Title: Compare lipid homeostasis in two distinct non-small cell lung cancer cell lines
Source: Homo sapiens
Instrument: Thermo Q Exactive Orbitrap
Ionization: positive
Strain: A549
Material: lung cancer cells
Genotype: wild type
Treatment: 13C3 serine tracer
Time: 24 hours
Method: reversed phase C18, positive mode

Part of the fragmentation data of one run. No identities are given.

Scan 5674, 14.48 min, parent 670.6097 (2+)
670.6099 999
91.9982 87
387.3458 86
105.0697 64
386.3423 59
94.6201 48
109.2502 42
57.5148 42
108.3757 40
90.0637 39
56.5030 39
54.8270 37
67.7512 35
56.1637 35

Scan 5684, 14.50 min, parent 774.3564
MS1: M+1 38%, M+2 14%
184.0729 999
91.9913 561
532.9203 430
741.6647 408
120.8896 367
234.1438 364
184.9763 284
60.0543 264

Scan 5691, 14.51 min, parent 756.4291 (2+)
91.9916 999
738.4280 593
639.6341 503
288.5175 494
123.1596 489
60.4435 449
82.9448 445
119.8793 423
60.1958 390

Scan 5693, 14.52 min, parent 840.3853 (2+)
104.9920 999
656.6188 177
146.9815 175
184.0726 101
86.0963 99
657.6215 99
696.2321 60
148.9220 52
565.2882 50
93.3683 50
109.1013 49
192.1189 49
111.9786 48
67.5171 46
68.2048 44
89.5938 43
89.0309 41
59.6259 38

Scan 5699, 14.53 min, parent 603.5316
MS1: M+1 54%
603.5353 999
230.9990 161
505.5515 145
393.9899 133
81.0694 121
359.3575 119
572.7288 117
236.7410 112
214.7779 104
215.1378 103

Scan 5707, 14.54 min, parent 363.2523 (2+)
149.0230 999
57.0700 881
104.9920 38
99.1166 28

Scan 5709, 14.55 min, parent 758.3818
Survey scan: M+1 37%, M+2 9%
758.3748 999
695.9829 930
586.0448 810
486.1861 782
440.0071 728
377.9579 667

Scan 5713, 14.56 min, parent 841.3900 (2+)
184.0730 999
104.9921 460
146.9815 116
658.6340 110
86.0962 107
91.9986 59
657.6356 43
267.3998 35
330.5157 34
347.3437 33
105.9954 33
103.2322 32
131.4119 32
81.0692 28
74.0239 27
79.9587 25

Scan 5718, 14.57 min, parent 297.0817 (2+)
299.0609 999
283.0297 173
281.0500 100
91.0571 31
266.9979 30
225.0425 24
73.0467 22

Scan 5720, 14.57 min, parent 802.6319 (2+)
661.6086 999
184.0732 956
81.0698 311
95.0856 209
71.0853 187
83.0852 183
121.1007 162
69.0698 155
67.0542 151
57.0701 135
569.9594 133
85.1007 132
167.6227 128
144.1061 126
97.1012 125
113.0380 117
77.4735 110
66.9330 102

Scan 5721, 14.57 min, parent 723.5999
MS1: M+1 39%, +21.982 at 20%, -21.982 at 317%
723.5977 999
345.6846 100
346.9516 94
367.9627 94
547.1313 93
223.8012 92
402.4314 90
199.7757 86
159.0980 81
177.9151 79
81.0056 78
57.9211 67

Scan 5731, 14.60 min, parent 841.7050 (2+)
184.0731 999
658.6351 439
146.9816 350
86.0961 302
782.6334 235
104.9921 204
91.9915 83
696.3348 58
697.8862 52
287.5028 51
636.6497 47
329.7755 47
691.2930 47
352.8971 46
103.3771 43
303.6584 42
438.6682 40
216.6128 39

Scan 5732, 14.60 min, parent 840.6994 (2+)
104.9921 999
146.9816 559
657.6321 521
781.6260 243
86.0962 190
91.9980 106
184.0737 106
635.6454 88
689.9865 73
584.3796 62
482.6669 62
80.9704 60
484.9166 59
265.4868 54
77.5409 53
355.3925 53
104.9328 53
759.8477 52

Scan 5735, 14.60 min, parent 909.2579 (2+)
91.0574 999
359.0268 597
360.0287 449
239.0947 445
167.0549 439
361.0256 430
355.0659 419
73.0465 353
299.0619 325
225.0435 316
149.0438 294
300.0624 258
241.0926 244
286.0112 233
432.0849 203
287.0058 197
285.0085 197
301.0601 190

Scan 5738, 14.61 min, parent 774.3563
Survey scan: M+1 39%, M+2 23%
184.0726 999
74.0962 553
136.9612 320
131.0358 287

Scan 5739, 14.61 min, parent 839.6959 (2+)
656.6296 999
146.9815 759
780.6201 622
86.0963 465
634.6445 151
839.6996 82
259.5278 51
657.6285 49
417.9899 49
376.8871 46
91.9508 44
158.9002 40

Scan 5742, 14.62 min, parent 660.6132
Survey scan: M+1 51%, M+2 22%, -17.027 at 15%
171.0136 999
391.3055 348
155.0184 230
153.0027 203
643.5873 170
407.2962 52
137.0079 45
648.3276 45
266.7852 39
141.1523 38
130.9110 33

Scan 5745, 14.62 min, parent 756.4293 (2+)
57.0699 999
289.6009 734
431.9923 704
215.3113 688
307.3288 657
143.9567 621
122.4188 612
62.8832 608
85.9045 557
85.1784 542
89.8483 542
78.2055 502

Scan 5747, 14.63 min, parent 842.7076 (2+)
184.0730 999
659.6383 400
146.9815 323
783.6258 302
86.0963 188
637.6577 115
185.0772 109
401.8363 107
246.1075 98
134.7457 93
104.9920 89
73.1443 88
254.8060 78
76.6172 75

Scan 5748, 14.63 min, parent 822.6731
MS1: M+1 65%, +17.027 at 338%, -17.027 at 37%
184.0731 999
86.0964 92
124.9992 32
361.3824 26
737.3939 24
271.9713 22

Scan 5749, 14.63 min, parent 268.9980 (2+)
104.9921 999
186.9950 81
62.9816 25

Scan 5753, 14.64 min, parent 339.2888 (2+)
339.2891 999
83.0854 644
69.0698 642
95.0853 501
97.1008 407
109.1013 374
121.1009 367
57.0700 363
55.0543 360
81.0697 359
67.0543 314
71.0854 299
135.1165 283
93.0699 223
107.0853 218
149.1325 185
57.0336 180
80.9477 129

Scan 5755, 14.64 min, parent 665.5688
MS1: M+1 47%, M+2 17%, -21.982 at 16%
100.1121 999
383.3992 966
381.3818 798
647.6395 641
665.5641 563
366.3711 361
364.3583 278
504.5479 261
208.9855 234
355.9500 231
144.1810 208
108.0518 188
165.0047 179

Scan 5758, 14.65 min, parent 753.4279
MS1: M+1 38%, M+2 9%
71.0854 999
340.0037 852
95.0851 808
57.0700 790
81.0698 726
109.1007 642
85.1008 585
111.1164 510
97.1013 494
83.0849 485
673.3145 429
339.1602 404
408.9329 397
333.9818 393
598.1965 387
237.2778 382
725.4880 378
177.8843 371

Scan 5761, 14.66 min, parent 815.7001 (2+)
184.0731 999
86.0962 84
211.0079 66
120.9660 35
124.9998 26

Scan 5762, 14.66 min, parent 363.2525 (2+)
149.0231 999
57.0700 907
104.9916 25
167.0331 22

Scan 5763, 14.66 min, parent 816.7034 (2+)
184.0731 999
86.0963 120
185.0768 87
211.0079 49
124.9996 32
120.9662 28
475.9642 24
174.5680 23
466.7827 23
95.0855 23
286.9479 23
102.9208 22
88.4178 21
470.4763 21
62.4814 21
69.0701 21

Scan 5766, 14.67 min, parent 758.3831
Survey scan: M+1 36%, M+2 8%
184.0732 999
513.1030 318
490.5134 310
758.3738 304
581.4642 301
91.9994 289
698.4498 270
328.9129 264
180.0522 243
91.1175 225
116.8428 221

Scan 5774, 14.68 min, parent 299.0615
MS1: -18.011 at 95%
285.0269 999
283.0493 436
299.0630 247
268.9963 165
91.0573 115
135.0027 108
73.0467 103
62.9815 69
227.0400 58
88.9905 56
121.1033 51

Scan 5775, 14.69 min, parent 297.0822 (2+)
299.0609 999
283.0297 176
281.0501 99
266.9984 33
91.0571 28
225.0427 23
73.0465 22

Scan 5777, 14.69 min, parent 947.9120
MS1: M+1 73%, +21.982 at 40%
381.3828 999
645.6275 753
100.1118 361
364.3561 293
184.0732 52
117.1382 45
836.5829 42
670.5250 40
555.2432 40
152.0992 39
91.8889 37
563.1561 37
190.1863 37

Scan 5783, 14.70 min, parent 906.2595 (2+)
359.0260 999
299.0609 828
91.0573 755
239.0946 745
355.0693 705
225.0424 666
167.0553 485
285.0089 476
73.0467 417
91.9984 403
429.0867 326
184.0740 293
149.0450 277
81.0697 275
533.4360 251
281.0497 246
526.6088 236
64.1506 218

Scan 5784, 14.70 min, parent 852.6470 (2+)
425.3979 999
184.0726 666
669.6378 474
711.6225 327
95.0853 304
71.0854 273
81.0696 251
146.9813 188
67.0540 183
86.0963 176
97.1010 158
69.0698 156
85.1009 148
91.0540 148
166.0156 144
93.0694 127
203.1794 123
371.2440 122

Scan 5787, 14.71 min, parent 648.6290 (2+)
264.2679 999
252.2681 222
282.2791 95
95.0852 34
262.2517 26
56.0496 25

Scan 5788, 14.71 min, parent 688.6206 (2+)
688.6199 999
91.9905 91
174.4537 52
174.5057 49
174.5208 48
478.6230 46
200.3191 45
520.0485 44
126.2492 42
121.0923 42
113.3882 41
167.7192 40
97.9826 40
121.6232 38
313.0071 37

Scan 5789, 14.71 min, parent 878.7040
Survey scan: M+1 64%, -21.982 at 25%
878.7018 999
184.0731 907
696.0449 173
81.0699 139
276.2664 132
116.8632 110
61.9268 86

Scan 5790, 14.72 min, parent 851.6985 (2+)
668.6288 999
146.9814 431
86.0962 369
792.6220 338
272.7910 148
580.7380 141
240.0425 134
770.9294 131
121.1011 130
78.0864 128
407.7881 126
459.6986 118
70.9220 114
102.5732 111
115.0792 109
105.7287 103
116.6107 95
65.3698 95

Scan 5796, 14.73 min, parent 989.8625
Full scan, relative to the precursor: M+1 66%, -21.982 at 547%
989.8575 999
705.5880 979
91.9912 71
705.4717 68
689.5909 66
664.9178 57
915.3511 56
247.2460 54
386.4138 47
505.6115 47
859.8389 47
472.5739 46
212.1918 43
219.0970 42

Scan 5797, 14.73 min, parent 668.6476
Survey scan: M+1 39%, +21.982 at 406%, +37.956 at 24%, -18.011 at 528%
266.2746 999
171.0136 261
253.2711 217
282.2788 87
264.2677 86
284.2842 80
155.0190 73
172.0133 65
60.0445 65
265.2726 55
391.3065 54
650.6407 47
392.3069 40
153.0033 39
71.0855 37
483.6996 37
385.3281 34
156.0183 34

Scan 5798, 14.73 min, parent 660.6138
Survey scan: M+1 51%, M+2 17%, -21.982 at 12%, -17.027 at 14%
171.0136 999
391.3046 333
155.0188 229
643.5887 189
660.6196 184
153.0027 180
272.7760 40
58.8882 35

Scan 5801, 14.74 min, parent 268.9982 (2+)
104.9921 999
186.9951 74
62.9818 26

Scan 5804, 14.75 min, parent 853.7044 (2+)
670.6343 999
794.6225 409
146.9813 386
425.3975 358
184.0733 350
95.0852 348
91.9982 311
86.0964 285
91.0537 221
729.3010 208
75.3370 195
348.4556 191
67.0543 175
486.5960 170
116.7161 167
218.7651 165
440.9349 165
71.0854 162

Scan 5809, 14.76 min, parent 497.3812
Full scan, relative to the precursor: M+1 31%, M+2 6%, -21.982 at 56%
497.3807 999
91.9980 529
107.0790 373
438.2429 355
447.4854 345
177.9176 321
86.9228 313

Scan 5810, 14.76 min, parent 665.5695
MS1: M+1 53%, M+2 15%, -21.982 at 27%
383.3983 999
381.3818 973
100.1118 726
647.6409 703
665.5659 469
91.9984 300
366.3733 232
102.9558 200
635.3784 198
346.9627 179
73.1079 150

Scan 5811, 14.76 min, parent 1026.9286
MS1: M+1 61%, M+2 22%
362.5348 999
356.4859 976
186.5171 968
138.4610 946
698.3291 910
133.5389 879
174.4139 809
81.3838 715
92.4368 692

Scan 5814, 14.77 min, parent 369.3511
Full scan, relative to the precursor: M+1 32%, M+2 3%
369.3483 999
147.1165 693
161.1319 668
109.1010 562
135.1165 499
95.0853 488
324.3247 411
81.0697 386
149.1322 302
175.1476 288
123.1164 261
83.0853 226
259.2416 208
107.0853 202
121.1013 198
215.1786 179
69.0698 172
133.1012 160

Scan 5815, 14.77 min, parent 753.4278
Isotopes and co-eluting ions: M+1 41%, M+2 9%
91.9987 999
71.0857 929
97.1011 848
57.0701 719
94.9502 661
85.1009 638
81.0699 602
77.0209 569

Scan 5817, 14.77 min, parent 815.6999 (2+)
184.0731 999
86.0961 107
211.0083 96
124.9995 40
104.1067 28
120.9656 26
81.0696 26
745.8777 24
354.8293 22
121.1027 22
584.7708 21
71.0854 21
95.0856 20
103.3652 20

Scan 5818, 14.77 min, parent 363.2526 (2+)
149.0230 999
57.0700 920
104.9921 61
99.1167 39
167.0339 23

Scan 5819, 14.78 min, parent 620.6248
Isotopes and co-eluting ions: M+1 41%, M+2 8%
266.2745 999
284.2840 111
253.2705 108
265.2714 65
251.2546 36
84.0714 32
610.3987 28
252.2609 27
130.1038 24
475.5004 24

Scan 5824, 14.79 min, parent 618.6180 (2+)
264.2679 999
250.2524 674
252.2680 140
282.2790 119
238.2528 96
268.2632 53
95.0857 40
647.0337 39
380.8164 34
143.5520 33
154.8224 31
83.7069 30
63.2593 29
64.8952 28
64.1578 27
67.0538 26

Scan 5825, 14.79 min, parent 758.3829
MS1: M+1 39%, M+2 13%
184.0728 999
91.9912 374
663.7819 313
401.3448 249
411.8812 232
155.9626 212
56.0683 194

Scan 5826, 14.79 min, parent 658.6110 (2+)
658.6108 999
105.0700 95
359.3091 90
151.6499 75
333.2768 75
178.3398 74
239.1737 67
222.9054 67
103.0083 63
185.0290 62
74.2280 58
88.9910 55
90.5846 51

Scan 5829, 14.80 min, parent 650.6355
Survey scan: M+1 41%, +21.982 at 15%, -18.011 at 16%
266.2745 999
253.2711 311
284.2853 108
264.2601 84
265.2714 73
632.6295 57
95.0850 37
97.1009 33
57.0700 32
57.0529 31
81.0698 26
279.3046 21

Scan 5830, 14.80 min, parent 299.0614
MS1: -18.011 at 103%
285.0275 999
283.0485 555
299.0613 276
268.9957 174
73.0466 134
267.0176 82
91.0571 72
227.0391 70
81.0695 55
135.0028 54
57.0700 48
73.0509 42

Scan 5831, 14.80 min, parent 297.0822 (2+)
299.0608 999
283.0297 193
281.0501 103
266.9979 32
91.0572 32
225.0421 26
73.0467 24

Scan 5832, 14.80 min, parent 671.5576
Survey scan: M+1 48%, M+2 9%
671.5483 999
169.0353 162
378.2748 155
517.9814 128
92.1032 117
186.8957 115
505.4690 110
127.9298 102
121.0203 101

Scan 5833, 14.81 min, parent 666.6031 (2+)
339.2882 999
367.3200 919
264.2683 544
631.5630 452
95.0854 352
69.0698 301
83.0854 280
81.0695 242
97.1014 196
67.0539 187
135.1167 169
121.0999 156
619.5565 141
383.3960 137
55.0545 137
355.1721 130
109.1008 124
71.0853 122

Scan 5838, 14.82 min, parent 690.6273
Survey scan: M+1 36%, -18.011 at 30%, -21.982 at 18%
690.6262 999
369.3504 319
147.1163 148
190.0763 101
484.4827 99
465.9141 94
160.9835 87
206.1872 81
66.0968 78
226.1015 78
215.9341 77
68.0621 77
53.9002 66

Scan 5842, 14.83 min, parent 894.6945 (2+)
184.0730 999
86.0963 83
124.9996 43
284.1703 25
208.2768 25
608.0375 21

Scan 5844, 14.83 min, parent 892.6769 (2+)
146.9816 999
709.6015 427
86.0963 333
215.2728 197
97.1012 182
387.8415 178
451.8131 160
81.0696 155
243.9057 153
174.0037 149
77.9462 148
218.7443 135

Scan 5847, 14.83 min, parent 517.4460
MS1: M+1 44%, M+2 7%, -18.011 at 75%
492.1591 999
180.0682 979
472.5540 965
68.9630 827
54.0189 756

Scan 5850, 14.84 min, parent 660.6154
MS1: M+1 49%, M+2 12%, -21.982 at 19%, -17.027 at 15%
171.0136 999
391.3048 310
660.6161 295
643.5836 260
153.0027 199
155.0185 189
407.2994 65
357.8787 46
153.0637 37
350.7296 36
65.9088 32
67.8915 31

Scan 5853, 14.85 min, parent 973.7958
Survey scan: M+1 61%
594.0663 999
81.0696 949
342.1290 864
696.5277 834
93.0700 815
319.3242 806
696.2088 770
143.8570 764
306.8401 741
119.0855 719
290.2210 663
72.9091 637
79.0536 628

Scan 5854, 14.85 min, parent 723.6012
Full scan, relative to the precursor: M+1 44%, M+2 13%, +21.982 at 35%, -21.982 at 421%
723.6008 999
355.1619 123
656.3039 122
404.1680 115
247.7841 114
415.3767 113

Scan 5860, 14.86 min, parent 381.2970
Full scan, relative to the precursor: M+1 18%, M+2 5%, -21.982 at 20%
381.2937 999
214.9851 355
215.2026 272
280.9668 227
249.8954 227
269.7256 199
120.8977 189
74.9551 173

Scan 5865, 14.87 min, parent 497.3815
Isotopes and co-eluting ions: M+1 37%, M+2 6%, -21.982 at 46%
497.3809 999
381.4619 567
301.8238 505
119.1518 496
135.8757 467
189.2384 453
167.8077 436

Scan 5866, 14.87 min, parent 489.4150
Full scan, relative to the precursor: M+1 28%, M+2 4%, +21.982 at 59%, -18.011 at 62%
297.6726 999
292.2757 917
271.0622 850
102.7703 814
53.7440 769
50.3825 730

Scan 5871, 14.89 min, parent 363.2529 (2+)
149.0230 999
57.0700 886
104.9921 38
99.1169 25
167.0334 24

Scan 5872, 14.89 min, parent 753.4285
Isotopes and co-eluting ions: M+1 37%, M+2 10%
697.8409 999
95.0858 750
655.8666 730
274.0592 651
268.9171 646
117.1320 545

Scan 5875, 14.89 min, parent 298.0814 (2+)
300.0615 999
284.0300 168
282.0509 97
267.9979 38
91.0571 31
73.0466 21

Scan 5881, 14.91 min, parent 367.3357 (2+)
367.3360 999
205.0564 410
159.1165 354
203.0521 346
214.9851 326
81.0697 230
109.1010 223
185.0417 202
91.9916 192
147.1163 186
145.1006 166
105.0697 163
69.0697 149
135.1165 145
175.1476 140
97.1010 139
95.0852 136
213.1650 130

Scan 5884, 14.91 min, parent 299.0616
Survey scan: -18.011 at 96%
285.0275 999
283.0479 513
299.0634 270
268.9956 162
227.0401 106
135.0026 99
73.0465 91
91.0573 90
155.9032 72
190.8255 62
101.0590 58

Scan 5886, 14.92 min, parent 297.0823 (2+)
299.0609 999
283.0298 193
281.0501 112
266.9981 39
91.0572 28
225.0425 23
73.0466 21
